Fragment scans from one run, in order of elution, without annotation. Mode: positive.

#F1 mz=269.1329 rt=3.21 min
267.154 999
207.050 221
251.075 153
163.025 132
189.042 112
149.092 105
181.037 103
249.112 99
215.021 96
123.077 94

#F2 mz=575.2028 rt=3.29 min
575.203 999
337.101 533
365.130 248
249.107 195
265.135 182
181.046 130
261.105 100
366.134 82
307.147 76
338.102 74

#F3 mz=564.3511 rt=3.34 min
267.153 999
337.103 757
301.127 634
133.084 562
319.094 477
249.108 430
89.059 344
321.126 284
323.142 248
177.109 181

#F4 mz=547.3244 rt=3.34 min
267.152 999
319.101 560
307.146 511
305.129 292
337.100 251
301.092 248
217.153 194
301.126 189
263.074 157
133.085 154

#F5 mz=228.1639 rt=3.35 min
109.099 999
151.110 919
123.079 730
107.084 482
133.099 465
97.063 345
93.069 300
95.084 289
149.130 270
105.068 266

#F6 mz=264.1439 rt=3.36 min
151.109 999
249.143 927
123.079 897
109.100 828
209.150 599
149.131 403
133.099 265
173.129 217
127.109 215
107.084 207

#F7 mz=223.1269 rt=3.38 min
223.126 999
105.033 201
151.067 170
203.056 145
162.028 142
91.053 138
95.047 125
109.099 120
135.078 120
119.085 119

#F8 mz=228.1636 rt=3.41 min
109.100 999
123.078 952
151.109 929
133.099 517
97.064 408
107.084 376
93.069 369
121.099 368
95.084 367
105.068 318

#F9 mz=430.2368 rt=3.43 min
216.120 999
159.063 387
123.114 164
115.037 156
301.127 123
430.237 116
217.123 111
99.042 69
283.118 60
242.135 59

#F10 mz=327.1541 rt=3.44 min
325.194 999
137.057 658
301.128 329
229.070 280
247.080 221
283.117 206
163.072 179
185.047 163
133.063 154
203.055 151

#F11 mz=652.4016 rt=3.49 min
337.099 999
338.104 209
133.084 133
89.060 57
177.108 49
307.146 43
353.186 36
351.170 30
339.103 29
635.375 27

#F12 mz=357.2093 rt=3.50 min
216.119 999
143.092 826
202.105 732
159.062 629
145.048 430
123.114 429
163.072 314
105.032 309
102.090 203
115.037 200

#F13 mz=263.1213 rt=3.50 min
145.061 999
173.054 775
190.060 681
217.082 588
263.121 525
105.032 333
155.059 321
156.053 294
161.093 232
105.071 230

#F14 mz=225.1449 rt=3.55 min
207.135 999
149.094 381
99.043 255
109.100 226
137.094 221
93.069 204
123.080 204
107.084 199
189.041 199
135.080 194

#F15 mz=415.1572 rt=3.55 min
245.065 999
263.076 936
227.055 375
163.037 122
264.080 96
246.068 79
209.045 77
415.160 70
281.089 55
123.043 52

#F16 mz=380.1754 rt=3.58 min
248.135 999
249.139 142
150.064 86
245.065 29
133.083 28
151.068 27
267.117 23
225.105 22
299.106 21
89.059 20

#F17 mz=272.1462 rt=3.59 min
173.066 999
272.147 591
174.074 386
172.059 51
99.043 43
151.110 37
109.098 30
105.068 30
127.073 29
149.055 28

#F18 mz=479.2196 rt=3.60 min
107.048 999
187.109 347
133.063 284
281.148 159
147.078 141
161.093 90
108.050 86
149.057 70
173.058 65
145.063 53

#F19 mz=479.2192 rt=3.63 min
107.047 999
187.108 335
133.062 225
281.150 144
147.078 133
108.051 81
161.094 73
267.153 72
145.062 67
149.057 45

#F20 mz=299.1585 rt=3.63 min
107.047 999
211.071 261
237.086 220
133.063 157
297.161 157
209.114 136
159.114 133
99.043 129
147.077 112
223.072 104

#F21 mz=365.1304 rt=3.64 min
365.129 999
363.176 391
149.057 365
363.211 282
307.143 188
349.194 184
181.045 177
347.179 163
309.162 146
105.035 143

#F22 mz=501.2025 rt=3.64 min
501.202 999
283.151 127
181.046 107
297.129 89
107.046 73
259.081 70
293.172 63
225.142 63
261.104 62
221.113 57

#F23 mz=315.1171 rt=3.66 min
149.057 999
105.032 373
107.048 216
133.062 124
150.061 93
106.036 25
105.068 20

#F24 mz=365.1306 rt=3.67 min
365.133 999
363.171 320
149.058 290
248.133 282
107.047 274
363.212 193
349.189 176
181.050 136
105.031 134
347.179 130

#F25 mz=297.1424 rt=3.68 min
133.062 999
215.018 739
107.048 478
197.009 412
178.998 293
105.068 210
135.077 200
105.031 161
107.084 150
285.061 112

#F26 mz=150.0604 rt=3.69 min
105.033 999
95.048 261
77.038 191
106.037 78

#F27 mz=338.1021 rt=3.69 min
105.032 999
215.018 673
230.066 610
285.059 482
197.009 450
267.049 335
178.998 241
163.024 239
286.063 232
106.035 227

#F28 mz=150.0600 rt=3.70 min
105.033 999
95.048 269
77.038 227
106.037 75
96.051 21

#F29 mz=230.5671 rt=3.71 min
105.032 999
215.018 689
149.057 515
197.008 468
178.998 266
160.987 137
95.048 101
106.036 97
77.039 86
216.022 76

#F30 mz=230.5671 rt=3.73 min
105.032 999
215.018 665
149.057 474
197.008 474
178.998 306
95.047 117
160.988 113
106.036 83
77.038 76
150.060 65

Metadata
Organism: Homo sapiens
Acquired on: maXis
Preparation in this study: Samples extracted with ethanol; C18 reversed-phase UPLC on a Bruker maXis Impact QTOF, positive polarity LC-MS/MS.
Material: oral cavity swab
Clinical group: healthy late preterm infant
Method: C18 RP-UPLC maXis Impact positive mode
